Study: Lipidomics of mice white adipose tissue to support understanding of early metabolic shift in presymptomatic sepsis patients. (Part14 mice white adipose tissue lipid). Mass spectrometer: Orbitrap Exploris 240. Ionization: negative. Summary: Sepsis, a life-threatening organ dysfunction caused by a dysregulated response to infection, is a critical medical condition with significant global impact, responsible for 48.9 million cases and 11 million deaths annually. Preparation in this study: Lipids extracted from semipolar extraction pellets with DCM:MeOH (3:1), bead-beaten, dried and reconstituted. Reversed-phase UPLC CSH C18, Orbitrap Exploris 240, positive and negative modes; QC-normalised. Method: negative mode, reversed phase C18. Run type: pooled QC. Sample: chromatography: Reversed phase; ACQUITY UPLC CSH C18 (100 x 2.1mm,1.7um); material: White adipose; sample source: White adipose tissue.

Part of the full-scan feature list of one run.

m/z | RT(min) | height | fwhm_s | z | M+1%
1078.115 | 8.05 | 6.3e5 | 7 | - | -
952.363 | 8.06 | 2.9e6 | 7 | 1 | 89
299.043 | 8.06 | 2.9e6 | 8 | 1 | 19
1019.221 | 8.06 | 2.0e6 | 10 | 1 | 88
976.234 | 8.06 | 1.2e6 | 8 | - | -
957.122 | 8.06 | 1.2e6 | 9 | - | -
1006.153 | 8.06 | 1.1e6 | 10 | - | -
237.813 | 8.06 | 9.8e5 | 8 | - | -
226.025 | 8.06 | 9.7e5 | 6 | - | -
1049.117 | 8.06 | 8.9e5 | 7 | - | -
238.063 | 8.06 | 8.6e5 | 7 | - | -
986.212 | 8.06 | 7.6e5 | 6 | 1 | 98
1063.228 | 8.06 | 6.1e5 | 6 | - | -
1055.102 | 8.06 | 5.6e5 | 4 | - | -
1034.153 | 8.06 | 4.9e5 | 6 | - | -
238.561 | 8.06 | 4.6e5 | 6 | - | -
1031.093 | 8.07 | 3.3e6 | 14 | - | -
1034.090 | 8.07 | 3.1e6 | 14 | - | -
581.069 | 8.07 | 2.0e6 | 7 | 1 | 39
863.163 | 8.07 | 1.4e6 | 16 | 1 | 77
315.057 | 8.07 | 8.6e5 | 7 | - | -
201.071 | 8.07 | 8.5e5 | 10 | - | -
1066.068 | 8.07 | 8.2e5 | 4 | - | -
1079.113 | 8.07 | 7.2e5 | 6 | 1 | 63
1053.108 | 8.07 | 7.2e5 | 4 | - | -
1092.102 | 8.07 | 7.0e5 | 10 | 1 | 57
1071.179 | 8.07 | 6.0e5 | 6 | - | -
1086.128 | 8.07 | 5.8e5 | 6 | 1 | 87
931.226 | 8.07 | 5.2e5 | 5 | - | -
597.080 | 8.07 | 4.2e5 | 7 | - | -
729.178 | 8.09 | 1.6e6 | 12 | 1 | 65
317.072 | 8.09 | 1.2e6 | 8 | - | -
1090.104 | 8.09 | 9.8e5 | 7 | - | -
1068.067 | 8.09 | 9.2e5 | 9 | 1 | 82
1005.151 | 8.09 | 9.0e5 | 11 | - | -
655.159 | 8.09 | 8.1e5 | 8 | - | -
985.212 | 8.09 | 6.8e5 | 8 | - | -
878.126 | 8.09 | 6.7e5 | 14 | - | -
243.054 | 8.09 | 6.3e5 | 6 | - | -
1047.116 | 8.09 | 6.3e5 | 5 | 1 | 80
595.099 | 8.09 | 5.7e5 | 3 | - | -
237.805 | 8.09 | 5.6e5 | 7 | - | -
238.055 | 8.09 | 5.4e5 | 7 | - | -
238.305 | 8.09 | 5.2e5 | 3 | - | -
732.177 | 8.09 | 4.8e5 | 8 | - | -
311.169 | 8.09 | 4.1e5 | 30 | - | -
1025.199 | 8.10 | 2.2e6 | 14 | 1 | 45
937.181 | 8.10 | 1.5e6 | 6 | 1 | 74
203.074 | 8.10 | 1.2e6 | 11 | - | -
997.123 | 8.10 | 1.1e6 | 9 | 1 | 75
996.126 | 8.10 | 8.4e5 | 10 | - | -
225.032 | 8.10 | 7.8e5 | 10 | - | -
656.159 | 8.10 | 6.1e5 | 10 | - | -
988.211 | 8.10 | 5.7e5 | 7 | - | -
741.160 | 8.11 | 3.0e6 | 7 | 1 | 76
968.171 | 8.11 | 6.1e5 | 15 | - | -
788.165 | 8.11 | 6.1e5 | 8 | - | -
870.545 | 8.11 | 5.1e5 | 7 | - | -
940.169 | 8.12 | 1.0e6 | 15 | - | -
787.165 | 8.12 | 7.5e5 | 9 | - | -
805.196 | 8.12 | 7.0e5 | 19 | - | -
227.495 | 8.12 | 5.1e5 | 10 | - | -
803.562 | 8.13 | 3.5e6 | 9 | 1 | 35
203.087 | 8.13 | 3.4e6 | 12 | - | -
878.213 | 8.13 | 8.3e5 | 19 | - | -
1091.106 | 8.14 | 6.4e5 | 13 | - | -
744.051 | 8.16 | 2.7e6 | 8 | 1 | 69
672.101 | 8.16 | 1.5e6 | 10 | - | -
860.184 | 8.16 | 7.2e5 | 10 | - | -
877.213 | 8.17 | 9.2e5 | 17 | - | -
744.210 | 8.18 | 2.2e6 | 7 | - | -
673.097 | 8.18 | 1.2e6 | 8 | - | -
861.183 | 8.18 | 1.1e6 | 11 | 1 | 67
760.548 | 8.18 | 1.1e6 | 8 | 1 | 45
713.144 | 8.18 | 7.6e5 | 8 | - | -
661.110 | 8.18 | 6.2e5 | 5 | - | -
671.098 | 8.19 | 2.6e6 | 8 | - | -
901.178 | 8.19 | 1.1e6 | 10 | 1 | 51
674.097 | 8.19 | 9.6e5 | 4 | - | -
811.128 | 8.20 | 1.4e6 | 6 | 1 | 73
595.124 | 8.20 | 7.8e5 | 7 | - | -
938.103 | 8.20 | 4.8e5 | 6 | - | -
567.117 | 8.23 | 3.3e5 | 3 | - | -
920.082 | 8.24 | 5.9e5 | 8 | 1 | 71
865.592 | 8.24 | 4.3e5 | 6 | - | -
907.150 | 8.25 | 1.4e6 | 8 | 1 | 26
859.184 | 8.25 | 8.9e5 | 10 | - | -
930.113 | 8.25 | 8.4e5 | 7 | 1 | 77
1056.044 | 8.25 | 8.3e5 | 8 | - | -
1147.092 | 8.25 | 7.5e5 | 9 | - | -
716.514 | 8.25 | 6.1e5 | 9 | - | -
970.083 | 8.25 | 5.9e5 | 8 | - | -
1001.095 | 8.25 | 4.5e5 | 5 | - | -
1166.105 | 8.25 | 3.4e5 | 7 | - | -
960.050 | 8.26 | 7.8e5 | 8 | 1 | 68
884.190 | 8.26 | 4.0e5 | 5 | - | -
958.053 | 8.27 | 6.7e5 | 8 | 1 | 73
811.570 | 8.27 | 6.2e5 | 9 | - | -
968.087 | 8.27 | 4.9e5 | 10 | - | -
875.158 | 8.28 | 1.5e6 | 14 | 1 | 51
